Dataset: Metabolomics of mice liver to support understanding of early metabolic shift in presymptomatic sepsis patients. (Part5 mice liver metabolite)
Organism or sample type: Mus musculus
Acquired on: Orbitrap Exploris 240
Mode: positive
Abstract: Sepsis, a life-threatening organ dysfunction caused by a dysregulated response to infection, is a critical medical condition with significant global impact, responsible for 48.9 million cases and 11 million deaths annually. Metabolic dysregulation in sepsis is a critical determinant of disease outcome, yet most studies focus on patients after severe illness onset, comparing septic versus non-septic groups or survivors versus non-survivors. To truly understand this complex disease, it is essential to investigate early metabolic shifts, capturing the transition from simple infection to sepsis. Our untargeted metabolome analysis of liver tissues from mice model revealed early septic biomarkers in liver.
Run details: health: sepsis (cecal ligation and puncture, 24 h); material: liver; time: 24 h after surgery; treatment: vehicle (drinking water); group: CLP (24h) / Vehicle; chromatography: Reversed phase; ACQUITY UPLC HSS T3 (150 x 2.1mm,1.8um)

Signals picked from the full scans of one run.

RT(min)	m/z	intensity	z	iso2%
13.63	85.101	7.6e4	-	-
13.64	716.551	9.8e4	-	-
13.64	99.080	7.0e4	-	-
13.64	141.001	7.0e4	-	-
13.65	193.970	8.6e4	-	-
13.65	127.112	7.6e4	-	-
13.66	163.075	7.0e4	-	-
13.67	787.603	8.6e4	-	-
13.67	144.983	7.3e4	-	-
13.68	684.203	8.2e4	-	-
13.68	434.852	8.0e4	-	-
13.68	230.183	7.7e4	-	-
13.68	103.075	7.5e4	-	-
13.69	87.082	4.1e5	-	-
13.69	366.373	2.5e5	-	-
13.71	480.390	1.1e5	-	-
13.71	429.372	6.9e4	-	-
13.72	672.526	1.1e5	-	-
13.72	579.361	8.5e4	-	-
13.72	97.101	7.0e4	-	-
13.74	467.301	7.0e4	-	-
13.75	148.977	7.1e4	-	-
13.76	357.300	7.3e4	-	-
13.77	491.309	8.9e4	-	-
13.77	367.376	8.8e4	-	-
13.77	388.355	8.1e4	-	-
13.78	628.499	1.9e5	-	-
13.78	340.394	1.3e5	-	-
13.78	379.282	9.0e4	-	-
13.78	249.206	7.8e4	-	-
13.79	281.246	1.2e5	-	-
13.80	464.431	8.0e4	-	-
13.80	197.154	8.0e4	-	-
13.80	469.296	7.9e4	-	-
13.82	172.170	7.7e4	-	-
13.82	600.698	7.0e4	-	-
13.83	230.183	7.5e4	-	-
13.84	131.070	7.4e4	-	-
13.85	584.473	2.2e5	1	-
13.85	265.252	7.5e4	-	-
13.86	513.322	9.9e4	-	-
13.86	701.410	7.7e4	-	-
13.86	220.935	7.0e4	-	-
13.87	197.117	7.0e4	-	-
13.88	109.065	8.1e4	-	-
13.88	111.080	7.6e4	-	-
13.89	570.457	7.7e4	-	-
13.90	540.447	2.6e5	1	-
13.90	187.133	7.1e4	-	-
13.91	296.899	7.6e4	-	-
13.92	565.855	7.2e4	-	-
13.94	365.303	7.1e4	-	-
13.95	183.138	9.5e4	-	-
13.95	524.416	7.4e4	-	-
13.96	308.295	8.6e4	-	-
13.97	415.211	7.2e4	-	-
13.98	496.421	3.2e5	1	-
13.98	141.001	7.3e4	-	-
13.99	244.227	7.0e4	-	-
14.00	103.050	7.0e4	-	-
14.01	619.527	7.4e4	-	-
14.03	127.112	8.2e4	-	-
14.05	452.395	2.8e5	1	-
14.05	215.126	7.3e4	-	-
14.05	237.185	7.2e4	-	-
14.05	422.311	7.1e4	-	-
14.06	303.289	2.6e5	-	-
14.07	320.316	7.9e4	-	-
14.07	139.075	7.7e4	-	-
14.08	246.862	7.7e4	-	-
14.09	408.368	2.2e5	-	-
14.09	521.829	9.6e4	-	-
14.09	568.442	9.0e4	-	-
14.09	391.342	8.7e4	-	-
14.09	564.359	7.5e4	-	-
14.11	649.303	3.3e5	-	-
14.11	183.174	7.8e4	-	-
14.11	207.159	7.4e4	-	-
14.11	671.236	7.4e4	-	-
14.12	632.277	2.5e5	-	-
14.12	518.369	9.5e4	-	-
14.13	655.262	1.8e5	-	-
14.13	364.342	1.6e5	-	-
14.13	347.316	1.3e5	-	-
14.13	804.489	8.0e4	-	-
14.14	694.496	8.3e4	-	-
14.16	670.233	2.8e5	-	-
14.16	337.271	1.0e5	-	-
14.17	654.259	5.3e5	-	-
14.17	294.920	3.4e5	-	-
14.17	297.279	1.7e5	-	-
14.17	153.127	7.3e4	-	-
14.18	158.962	7.4e4	-	-
14.18	472.780	7.3e4	-	-
14.18	469.295	7.0e4	-	-
14.19	181.987	8.4e4	-	-
14.20	485.811	7.9e5	-	-
14.20	503.822	5.1e5	-	-
14.20	507.794	2.5e5	-	-
14.20	471.795	2.3e5	-	-
14.20	521.773	2.1e5	-	-
14.20	469.799	8.7e4	-	-
14.20	187.133	8.3e4	-	-
14.20	88.022	7.8e4	-	-
14.21	554.410	9.6e4	-	-
14.21	131.070	7.2e4	-	-
14.21	573.359	7.0e4	-	-
14.22	524.416	8.2e4	-	-
14.22	213.185	8.0e4	-	-
14.22	369.384	7.2e4	-	-
14.23	87.083	5.5e5	-	-
14.24	551.345	7.8e4	-	-
14.24	269.211	7.6e4	-	-
14.25	193.122	7.8e4	-	-
14.26	253.946	7.9e4	-	-
14.26	163.075	7.1e4	-	-
14.28	804.489	8.4e4	-	-
14.29	650.307	1.0e5	-	-
14.30	297.242	8.0e4	-	-
14.30	481.890	7.5e4	-	-
14.32	587.868	8.7e4	-	-
14.33	103.050	7.7e4	-	-
14.33	631.392	7.6e4	-	-
14.33	422.311	7.5e4	-	-
14.34	535.335	9.1e4	-	-
14.34	633.280	7.9e4	-	-
14.34	337.272	7.3e4	-	-
14.35	543.842	9.2e4	-	-
14.35	760.463	7.8e4	-	-
14.35	153.127	7.2e4	-	-
14.36	457.329	7.9e4	-	-
14.36	190.988	7.3e4	-	-
14.37	193.970	8.6e4	-	-
14.38	475.173	8.9e4	-	-
14.38	193.159	7.8e4	-	-
14.38	315.134	7.4e4	-	-
14.40	123.055	7.5e4	-	-
14.41	229.143	9.6e4	-	-
14.41	407.185	8.6e4	-	-
14.41	99.080	7.8e4	-	-
14.41	291.195	7.4e4	-	-
14.41	183.174	7.4e4	-	-
14.42	380.337	8.6e4	-	-
14.42	210.110	8.4e4	-	-
14.42	144.983	7.9e4	-	-
14.42	313.178	7.1e4	-	-
14.43	341.268	8.3e4	-	-
14.44	282.204	9.2e4	-	-
14.44	579.362	8.5e4	-	-
14.44	371.226	8.1e4	-	-
14.44	98.079	7.7e4	-	-
14.44	220.935	7.7e4	-	-
14.45	503.799	7.6e4	-	-
14.46	199.133	7.7e4	-	-
14.47	495.224	7.9e4	-	-
14.48	356.279	1.7e5	-	-
14.48	265.180	8.1e4	-	-
14.48	694.496	7.6e4	-	-
14.50	152.969	7.5e4	-	-
14.50	587.868	7.4e4	-	-
14.50	570.458	7.0e4	-	-
14.51	491.309	8.2e4	-	-
14.51	230.183	7.3e4	-	-
14.51	492.426	6.9e4	-	-
14.52	760.464	9.8e4	-	-
14.52	535.336	9.4e4	-	-
14.52	85.101	8.8e4	-	-
14.52	143.070	7.4e4	-	-
14.54	565.855	9.0e4	-	-
14.54	439.379	8.4e4	-	-
14.56	98.079	7.3e4	-	-
14.56	89.964	7.1e4	-	-
14.57	177.112	7.0e4	-	-
14.58	183.138	8.8e4	-	-
14.59	113.096	7.8e4	-	-
14.61	334.308	1.1e5	-	-
14.61	477.301	8.0e4	-	-
14.61	249.206	7.6e4	-	-
14.61	684.203	7.0e4	-	-
14.62	87.083	4.8e5	-	-
14.62	97.101	7.5e4	-	-
14.65	315.134	7.4e4	-	-
14.66	347.125	7.0e4	-	-
14.67	127.112	9.0e4	-	-
14.68	87.085	9.7e4	-	-
14.68	220.935	7.1e4	-	-
14.69	127.075	8.2e4	-	-
14.70	98.079	8.4e4	-	-
14.71	143.107	7.0e4	-	-
14.73	694.496	8.1e4	-	-
14.73	163.075	7.0e4	-	-
14.75	131.070	7.9e4	-	-
14.75	701.409	7.1e4	-	-
14.76	369.384	7.5e4	-	-
14.77	471.795	6.3e5	-	-
14.77	470.812	4.9e5	-	-
14.77	294.920	3.7e5	-	-
14.77	507.793	2.4e5	-	-
14.77	502.839	1.3e5	-	-
14.79	320.920	7.2e4	-	-
14.80	367.282	8.1e4	-	-
14.80	518.813	7.3e4	-	-
14.80	313.178	7.2e4	-	-
14.81	413.382	8.6e4	-	-
14.81	684.203	7.0e4	-	-
14.83	97.101	7.3e4	-	-
14.86	412.378	2.3e5	-	-
14.87	470.812	9.1e5	-	-
14.87	471.795	8.7e5	-	-
14.87	181.987	1.2e5	-	-
14.91	629.195	1.5e5	-	-
14.92	362.799	8.4e4	-	-
